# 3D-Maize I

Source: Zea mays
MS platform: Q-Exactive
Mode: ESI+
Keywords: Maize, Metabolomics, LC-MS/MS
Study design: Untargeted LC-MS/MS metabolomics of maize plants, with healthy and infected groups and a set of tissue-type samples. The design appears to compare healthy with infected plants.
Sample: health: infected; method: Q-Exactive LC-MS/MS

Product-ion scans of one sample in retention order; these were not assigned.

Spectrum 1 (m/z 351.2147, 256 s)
|n|m/z|интенсивность|
|:-:|:-:|:-:|
|1|81.071|3|
|2|95.087|3|
|3|123.118|3|
|4|177.057|2|
|5|180.103|1|
|6|191.073|3|
|7|202.110|1|
|8|307.127|2|
|9|319.103|3|
|10|325.073|4|
|11|325.132|10|
|12|333.209|2|
|13|335.225|2|
|14|351.214|100|

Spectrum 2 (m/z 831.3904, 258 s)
|n|m/z|интенсивность|
|:-:|:-:|:-:|
|1|152.107|20|
|2|177.055|5|
|3|180.102|35|
|4|196.100|4|
|5|288.123|5|
|6|306.133|10|
|7|416.252|6|
|8|539.212|6|
|9|658.287|5|
|10|730.342|11|
|11|731.350|5|
|12|769.388|5|
|13|787.368|5|
|14|831.389|100|

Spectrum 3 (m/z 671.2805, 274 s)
|n|m/z|интенсивность|
|:-:|:-:|:-:|
|1|144.081|100|
|2|145.086|11|
|3|152.107|52|
|4|163.039|7|
|5|180.102|86|
|6|181.105|9|
|7|196.097|7|
|8|201.058|13|
|9|288.128|9|
|10|306.133|25|
|11|323.091|39|
|12|324.095|10|
|13|387.134|10|
|14|511.186|15|

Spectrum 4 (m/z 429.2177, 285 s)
|n|m/z|интенсивность|
|:-:|:-:|:-:|
|1|105.070|2|
|2|109.030|1|
|3|133.065|11|
|4|152.107|15|
|5|153.110|1|
|6|180.102|17|
|7|181.049|4|
|8|181.105|3|
|9|254.248|1|
|10|288.127|1|
|11|306.134|4|
|12|324.145|1|
|13|327.150|3|
|14|429.217|100|

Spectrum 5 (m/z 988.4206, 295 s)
|n|m/z|интенсивность|
|:-:|:-:|:-:|
|1|109.029|5|
|2|152.107|61|
|3|153.110|6|
|4|180.102|100|
|5|181.105|10|
|6|288.123|40|
|7|289.126|7|
|8|306.133|10|
|9|318.300|3|
|10|324.144|5|
|11|629.270|13|
|12|630.273|5|

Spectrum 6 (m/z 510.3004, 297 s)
|n|m/z|интенсивность|
|:-:|:-:|:-:|
|1|152.107|11|
|2|180.102|14|
|3|220.112|7|
|4|221.122|3|
|5|306.133|3|
|6|407.224|11|
|7|408.228|4|
|8|425.235|8|
|9|426.238|3|
|10|440.258|22|
|11|441.261|9|
|12|495.277|13|
|13|496.280|6|
|14|510.300|100|

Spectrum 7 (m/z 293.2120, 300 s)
|n|m/z|интенсивность|
|:-:|:-:|:-:|
|1|79.055|19|
|2|81.070|34|
|3|93.070|29|
|4|95.086|35|
|5|97.102|19|
|6|99.081|19|
|7|107.086|26|
|8|109.102|32|
|9|121.101|19|
|10|133.101|22|
|11|151.112|100|
|12|275.200|29|
|13|277.216|41|
|14|293.216|54|

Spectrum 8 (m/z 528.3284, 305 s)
|n|m/z|интенсивность|
|:-:|:-:|:-:|
|1|152.107|5|
|2|180.102|6|
|3|266.112|10|
|4|425.266|22|
|5|426.270|8|
|6|441.261|100|
|7|442.264|35|
|8|443.267|4|
|9|469.256|8|
|10|470.260|3|
|11|528.329|40|

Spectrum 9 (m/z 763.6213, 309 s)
|n|m/z|интенсивность|
|:-:|:-:|:-:|
|1|105.070|3|
|2|144.102|6|
|3|152.107|8|
|4|180.102|13|
|5|236.149|62|
|6|237.152|7|
|7|306.133|3|
|8|331.199|12|
|9|488.337|16|
|10|489.340|5|
|11|506.347|100|
|12|507.351|38|
|13|508.354|5|
|14|575.504|6|

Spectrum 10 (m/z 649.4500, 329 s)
|n|m/z|интенсивность|
|:-:|:-:|:-:|
|1|81.071|1|
|2|89.060|1|
|3|95.086|1|
|4|105.070|1|
|5|109.102|1|
|6|133.088|1|
|7|180.105|1|
|8|184.073|1|
|9|277.217|1|
|10|293.210|1|
|11|335.218|1|
|12|337.235|1|
|13|649.451|100|

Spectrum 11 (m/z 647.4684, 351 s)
|n|m/z|интенсивность|
|:-:|:-:|:-:|
|1|527.391|1|
|2|647.469|100|

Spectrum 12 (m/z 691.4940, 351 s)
|n|m/z|интенсивность|
|:-:|:-:|:-:|
|1|571.416|1|
|2|691.495|100|

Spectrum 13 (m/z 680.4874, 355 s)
|n|m/z|интенсивность|
|:-:|:-:|:-:|
|1|293.211|12|
|2|327.078|13|
|3|383.141|33|
|4|384.144|9|
|5|439.203|58|
|6|440.206|20|
|7|495.266|100|
|8|496.269|39|
|9|551.328|49|
|10|552.332|21|
|11|607.391|48|
|12|608.394|24|
|13|663.453|29|
|14|664.456|17|

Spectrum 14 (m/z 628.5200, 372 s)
|n|m/z|интенсивность|
|:-:|:-:|:-:|
|1|81.071|11|
|2|95.087|13|
|3|99.082|5|
|4|107.087|4|
|5|109.103|10|
|6|119.087|4|
|7|121.103|5|
|8|131.087|4|
|9|135.118|4|
|10|147.119|4|
|11|151.112|34|
|12|275.204|8|
|13|293.211|100|
|14|294.214|19|

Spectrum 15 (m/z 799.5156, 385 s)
|n|m/z|интенсивность|
|:-:|:-:|:-:|
|1|134.097|6|
|2|184.074|8|
|3|187.061|4|
|4|236.150|4|
|5|244.133|7|
|6|262.144|3|
|7|267.197|3|
|8|315.105|21|
|9|316.109|2|
|10|333.115|6|
|11|507.403|4|
|12|559.310|6|
|13|653.457|3|
|14|799.516|100|

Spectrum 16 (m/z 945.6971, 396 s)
|n|m/z|интенсивность|
|:-:|:-:|:-:|
|1|263.198|4|
|2|313.181|95|
|3|314.184|15|
|4|553.390|100|
|5|554.393|35|
|6|555.391|6|

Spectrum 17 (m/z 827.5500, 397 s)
|n|m/z|интенсивность|
|:-:|:-:|:-:|
|1|169.049|3|
|2|184.076|4|
|3|187.060|3|
|4|293.216|1|
|5|295.229|1|
|6|313.186|1|
|7|315.105|22|
|8|316.114|3|
|9|333.122|5|
|10|535.443|4|
|11|587.339|6|
|12|681.501|2|
|13|682.505|1|
|14|827.548|100|

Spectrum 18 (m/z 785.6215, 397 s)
|n|m/z|интенсивность|
|:-:|:-:|:-:|
|1|86.097|4|
|2|184.073|39|
|3|267.174|4|
|4|268.182|36|
|5|269.186|10|
|6|393.315|100|
|7|394.318|32|
|8|395.322|3|

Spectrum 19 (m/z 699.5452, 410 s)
|n|m/z|интенсивность|
|:-:|:-:|:-:|
|1|144.081|100|
|2|145.084|11|
|3|538.462|7|
|4|556.472|34|
|5|557.476|15|
|6|699.546|26|

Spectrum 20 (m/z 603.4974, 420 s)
|n|m/z|интенсивность|
|:-:|:-:|:-:|
|1|81.071|4|
|2|87.045|3|
|3|95.087|3|
|4|109.103|2|
|5|177.130|8|
|6|207.101|4|
|7|263.164|6|
|8|291.199|2|
|9|315.192|8|
|10|321.240|11|
|11|322.247|2|
|12|323.199|2|
|13|347.224|2|
|14|603.499|100|

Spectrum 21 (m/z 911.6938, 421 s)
|n|m/z|интенсивность|
|:-:|:-:|:-:|
|1|81.071|12|
|2|95.087|14|
|3|97.030|8|
|4|109.103|9|
|5|145.052|10|
|6|293.216|13|
|7|335.224|9|
|8|337.240|10|
|9|369.270|12|
|10|387.281|9|
|11|599.473|8|
|12|615.477|9|
|13|631.454|16|
|14|911.691|100|

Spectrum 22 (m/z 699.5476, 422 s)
|n|m/z|интенсивность|
|:-:|:-:|:-:|
|1|95.086|3|
|2|144.081|100|
|3|145.084|8|
|4|420.346|3|
|5|538.463|6|
|6|556.472|33|
|7|557.477|14|
|8|558.481|4|
|9|699.548|28|

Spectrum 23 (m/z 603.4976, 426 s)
|n|m/z|интенсивность|
|:-:|:-:|:-:|
|1|87.045|1|
|2|95.087|2|
|3|177.127|5|
|4|207.105|4|
|5|263.164|3|
|6|315.193|13|
|7|316.197|3|
|8|321.240|10|
|9|322.249|2|
|10|323.201|2|
|11|325.217|2|
|12|571.432|4|
|13|572.447|2|
|14|603.497|100|

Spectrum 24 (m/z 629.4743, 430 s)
|n|m/z|интенсивность|
|:-:|:-:|:-:|
|1|151.112|10|
|2|293.211|7|
|3|315.193|100|
|4|316.196|22|
|5|319.224|4|
|6|474.313|7|
|7|530.376|4|
|8|586.438|4|
|9|597.449|16|
|10|598.451|7|
|11|629.473|12|

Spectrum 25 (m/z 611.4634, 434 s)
|n|m/z|интенсивность|
|:-:|:-:|:-:|
|1|81.071|1|
|2|95.086|2|
|3|130.124|2|
|4|180.104|2|
|5|255.233|2|
|6|283.263|3|
|7|293.211|3|
|8|321.239|2|
|9|329.209|11|
|10|330.212|3|
|11|331.224|7|
|12|332.234|2|
|13|570.382|2|
|14|611.464|100|

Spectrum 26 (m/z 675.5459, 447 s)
|n|m/z|интенсивность|
|:-:|:-:|:-:|
|1|144.081|100|
|2|145.084|12|
|3|390.373|5|
|4|514.462|8|
|5|515.465|3|
|6|532.472|39|
|7|533.476|17|
|8|675.546|32|

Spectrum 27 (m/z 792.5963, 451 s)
|n|m/z|интенсивность|
|:-:|:-:|:-:|
|1|81.071|2|
|2|86.097|3|
|3|95.087|1|
|4|109.103|1|
|5|146.982|6|
|6|184.073|4|
|7|198.974|3|
|8|236.149|2|
|9|241.219|1|
|10|376.327|1|
|11|482.310|3|
|12|483.321|1|
|13|792.596|100|

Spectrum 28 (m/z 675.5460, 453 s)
|n|m/z|интенсивность|
|:-:|:-:|:-:|
|1|144.081|100|
|2|145.084|10|
|3|390.373|4|
|4|514.461|7|
|5|532.472|39|
|6|533.476|17|
|7|675.546|31|

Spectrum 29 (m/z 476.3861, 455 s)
|n|m/z|интенсивность|
|:-:|:-:|:-:|
|1|435.359|100|
|2|436.363|44|
|3|437.366|5|
|4|453.370|15|
|5|454.373|6|

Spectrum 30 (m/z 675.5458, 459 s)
|n|m/z|интенсивность|
|:-:|:-:|:-:|
|1|144.081|100|
|2|145.084|10|
|3|390.372|4|
|4|514.462|9|
|5|515.466|3|
|6|532.472|37|
|7|533.475|15|
|8|675.546|30|

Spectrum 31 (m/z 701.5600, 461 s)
|n|m/z|интенсивность|
|:-:|:-:|:-:|
|1|144.081|100|
|2|145.084|11|
|3|416.389|3|
|4|540.477|8|
|5|541.480|4|
|6|558.488|37|
|7|559.491|18|
|8|573.487|6|
|9|701.561|32|

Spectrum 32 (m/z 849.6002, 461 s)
|n|m/z|интенсивность|
|:-:|:-:|:-:|
|1|81.071|7|
|2|86.098|12|
|3|95.087|8|
|4|146.982|39|
|5|184.075|4|
|6|243.064|5|
|7|435.368|8|
|8|597.495|7|
|9|598.502|9|
|10|599.510|9|
|11|722.491|5|
|12|781.554|15|
|13|782.580|12|
|14|849.599|100|

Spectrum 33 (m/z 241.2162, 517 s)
|n|m/z|интенсивность|
|:-:|:-:|:-:|
|1|81.071|6|
|2|82.975|4|
|3|83.087|8|
|4|87.045|100|
|5|103.032|5|
|6|155.976|5|
|7|194.943|57|
|8|195.945|9|
|9|212.956|5|
|10|217.960|33|
|11|218.964|6|
|12|219.957|5|
|13|241.216|74|

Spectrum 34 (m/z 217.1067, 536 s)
|n|m/z|интенсивность|
|:-:|:-:|:-:|
|1|83.050|5|
|2|86.061|6|
|3|87.045|23|
|4|101.061|24|
|5|111.046|27|
|6|129.056|12|
|7|155.070|58|
|8|157.026|20|
|9|158.081|38|
|10|173.081|34|
|11|176.934|5|
|12|194.944|100|
|13|195.946|13|
|14|217.110|56|

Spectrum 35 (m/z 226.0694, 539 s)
|n|m/z|интенсивность|
|:-:|:-:|:-:|
|1|86.061|6|
|2|90.977|43|
|3|158.081|100|
|4|159.087|10|
|5|160.099|4|
|6|163.942|12|
|7|163.967|4|
|8|165.042|21|
|9|170.083|16|
|10|180.067|4|
|11|181.953|5|
|12|184.971|10|
|13|203.940|5|
|14|208.063|15|
